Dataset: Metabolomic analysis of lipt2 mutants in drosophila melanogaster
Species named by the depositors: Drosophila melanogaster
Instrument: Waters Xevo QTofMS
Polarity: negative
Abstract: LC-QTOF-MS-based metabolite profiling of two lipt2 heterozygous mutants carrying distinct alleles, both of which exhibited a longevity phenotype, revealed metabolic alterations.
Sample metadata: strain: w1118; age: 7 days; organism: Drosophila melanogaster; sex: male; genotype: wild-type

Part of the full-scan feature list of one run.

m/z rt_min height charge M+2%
198.938 16.50 4.1e0 - -
495.278 16.50 3.0e0 - -
113.987 16.51 1.4e1 - -
653.533 16.51 1.3e1 - -
129.974 16.51 1.0e1 - -
115.074 16.51 6.8e0 - -
301.230 16.51 5.1e0 - -
591.283 16.53 1.4e1 - -
230.870 16.53 1.3e1 - -
291.005 16.53 1.3e1 - -
132.941 16.53 1.1e1 - -
288.988 16.53 7.9e0 - -
129.007 16.53 7.6e0 - -
398.954 16.53 6.1e0 - -
224.955 16.53 3.0e0 - -
460.328 16.54 1.4e1 - -
168.987 16.54 1.0e1 - -
200.177 16.54 7.0e0 - -
740.532 16.54 3.0e0 - -
262.981 16.55 1.3e1 - -
200.857 16.55 9.5e0 - -
309.015 16.55 9.1e0 - -
412.969 16.55 4.1e0 - -
131.067 16.55 4.1e0 - -
278.219 16.55 3.0e0 - -
226.137 16.55 2.0e0 - -
665.539 16.56 6.1e0 - -
111.022 16.56 6.1e0 - -
159.106 16.56 4.1e0 - -
68.999 16.57 5.1e0 - -
61.991 16.57 2.0e0 - -
197.000 16.58 1.1e1 - -
126.940 16.58 6.1e0 - -
75.011 16.60 5.1e0 - -
227.198 16.61 1.3e1 - -
171.140 16.61 6.8e0 - -
96.965 16.61 2.0e0 - -
220.085 16.62 8.0e0 - -
129.051 16.62 5.1e0 - -
171.031 16.62 3.0e0 - -
231.864 16.62 2.0e0 - -
591.287 16.63 1.5e1 - -
588.895 16.63 9.1e0 - -
428.951 16.64 3.0e0 - -
91.001 16.65 1.2e1 - -
179.050 16.65 8.1e0 - -
129.005 16.65 8.1e0 - -
101.026 16.65 2.0e0 - -
111.026 16.69 9.0e0 - -
337.232 16.69 8.8e0 - -
104.031 16.71 3.0e0 - -
510.943 16.74 4.1e0 - -
444.946 16.81 6.4e0 - -
558.943 16.81 6.1e0 - -
185.960 16.85 1.2e1 - -
115.971 16.85 9.1e0 - -
285.948 16.85 4.1e0 - -
189.929 16.88 8.1e0 - -
202.909 16.89 8.5e0 - -
100.904 16.89 6.3e0 - -
158.923 16.90 1.3e1 - -
142.020 16.90 9.1e0 - -
324.853 16.90 8.9e0 - -
112.938 16.91 1.4e1 - -
229.953 16.91 1.1e1 - -
322.969 16.92 1.5e1 - -
324.968 16.92 1.5e1 - -
372.842 16.92 1.1e1 - -
114.938 16.92 9.0e0 - -
330.844 16.92 8.1e0 - -
132.870 16.93 1.2e1 - -
160.917 16.93 6.1e0 - -
60.015 16.93 6.1e0 - -
142.012 16.95 5.1e0 - -
134.868 16.97 1.5e1 - -
270.980 16.97 6.1e0 - -
338.948 16.97 3.0e0 - -
142.977 16.98 1.2e1 - -
186.957 17.03 1.4e1 - -
132.868 17.05 8.1e0 - -
243.964 17.06 6.1e0 - -
370.922 17.11 3.0e0 - -
184.968 17.12 6.3e0 - -
142.976 17.13 1.3e1 - -
116.931 17.13 1.2e1 - -
314.974 17.13 3.0e0 - -
128.958 17.14 1.2e1 - -
173.970 17.17 4.1e0 - -
60.017 17.18 2.0e0 - -
89.023 17.23 3.0e0 - -
116.927 17.24 1.3e1 - -
142.970 17.24 1.3e1 - -
119.029 17.24 9.0e0 - -
214.934 17.25 2.0e0 - -
226.949 17.27 1.0e1 - -
277.974 17.27 9.1e0 - -
299.005 17.30 1.1e1 - -
142.017 17.33 8.1e0 - -
291.993 17.33 5.0e0 - -
174.951 17.34 9.1e0 - -
119.036 17.35 1.0e1 - -
217.956 17.38 5.6e0 - -
298.996 17.38 4.1e0 - -
116.930 17.39 1.0e1 - -
226.957 17.39 5.1e0 - -
142.017 17.44 7.1e0 - -
128.001 17.44 3.0e0 - -
226.953 17.49 8.1e0 - -
231.977 17.51 1.0e1 - -
182.966 17.51 7.1e0 - -
223.012 17.51 2.0e0 - -
116.927 17.52 8.1e0 - -
60.016 17.53 5.1e0 - -
142.978 17.54 1.3e1 - -
201.025 17.58 6.1e0 - -
102.954 17.58 3.0e0 - -
242.964 17.61 8.1e0 - -
118.916 17.66 4.1e0 - -
142.024 17.68 7.0e0 - -
128.001 17.70 4.4e0 - -
242.969 17.72 1.1e1 - -
78.959 17.73 3.0e0 - -
60.015 17.79 5.1e0 - -
218.007 17.80 9.1e0 - -
170.830 17.81 1.3e1 - -
70.946 17.83 1.1e1 - -
118.920 17.84 1.3e1 - -
72.944 17.84 9.1e0 - -
116.927 17.86 3.0e0 - -
116.927 17.95 3.0e0 - -
60.021 18.02 4.6e0 - -
142.023 18.07 1.2e1 - -
218.006 18.09 9.1e0 - -
203.990 18.12 3.0e0 - -
118.920 18.18 1.5e1 - -
244.967 18.19 7.1e0 - -
60.016 18.19 6.1e0 - -
114.052 18.19 3.0e0 - -
128.009 18.21 2.0e0 - -
128.964 18.23 7.1e0 - -
240.973 18.24 1.5e1 - -
105.018 18.26 5.0e0 - -
188.973 18.29 1.3e1 - -
182.963 18.31 4.1e0 - -
102.956 18.32 5.1e0 - -
142.019 18.33 1.0e1 - -
192.958 18.33 3.0e0 - -
240.969 18.35 1.3e1 - -
203.997 18.35 4.1e0 - -
128.959 18.38 1.2e1 - -
244.968 18.38 5.1e0 - -
223.022 18.42 5.1e0 - -
143.986 18.49 4.1e0 - -
242.973 18.52 1.2e1 - -
60.018 18.54 6.1e0 - -
118.919 18.58 1.3e1 - -
128.958 18.59 1.1e1 - -
188.967 18.59 7.1e0 - -
218.008 18.68 7.1e0 - -
182.964 18.68 4.1e0 - -
142.973 18.70 1.5e1 - -
114.054 18.71 4.1e0 - -
118.917 18.72 1.2e1 - -
142.023 18.72 7.3e0 - -
243.970 18.73 3.0e0 - -
128.957 18.75 7.1e0 - -
158.993 18.81 6.1e0 - -
89.025 18.82 4.1e0 - -
128.960 18.87 7.1e0 - -
142.021 18.89 9.1e0 - -
60.021 18.95 4.6e0 - -
218.008 18.99 8.1e0 - -
91.005 19.00 3.0e0 - -
118.918 19.02 1.5e1 - -
142.019 19.03 8.1e0 - -
91.008 19.03 5.1e0 - -
61.022 19.06 2.0e0 - -
116.976 19.09 5.1e0 - -
188.973 19.10 1.1e1 - -
300.014 19.10 3.0e0 - -
60.023 19.14 5.1e0 - -
240.974 19.21 1.3e1 - -
188.966 19.21 9.1e0 - -
218.011 19.22 8.1e0 - -
114.053 19.24 3.0e0 - -
120.040 19.29 3.0e0 - -
242.977 19.30 6.1e0 - -
114.059 19.31 3.0e0 - -
142.972 19.32 1.4e1 - -
105.024 19.32 3.0e0 - -
174.952 19.34 4.1e0 - -
226.959 19.38 4.1e0 - -
172.834 19.38 3.0e0 - -
220.999 19.43 3.0e0 - -
188.975 19.45 1.1e1 - -
299.001 19.45 7.1e0 - -
125.043 19.49 3.0e0 - -
60.019 19.51 4.1e0 - -
170.832 19.53 3.0e0 - -
142.973 19.58 1.4e1 - -
142.024 19.70 1.0e1 - -
120.039 19.72 2.0e0 - -
128.002 19.80 3.0e0 - -
157.997 19.85 4.1e0 - -
142.022 19.86 1.1e1 - -
116.973 19.88 5.1e0 - -
128.963 19.91 1.0e1 - -
89.020 19.93 3.0e0 - -
91.004 19.94 3.0e0 - -
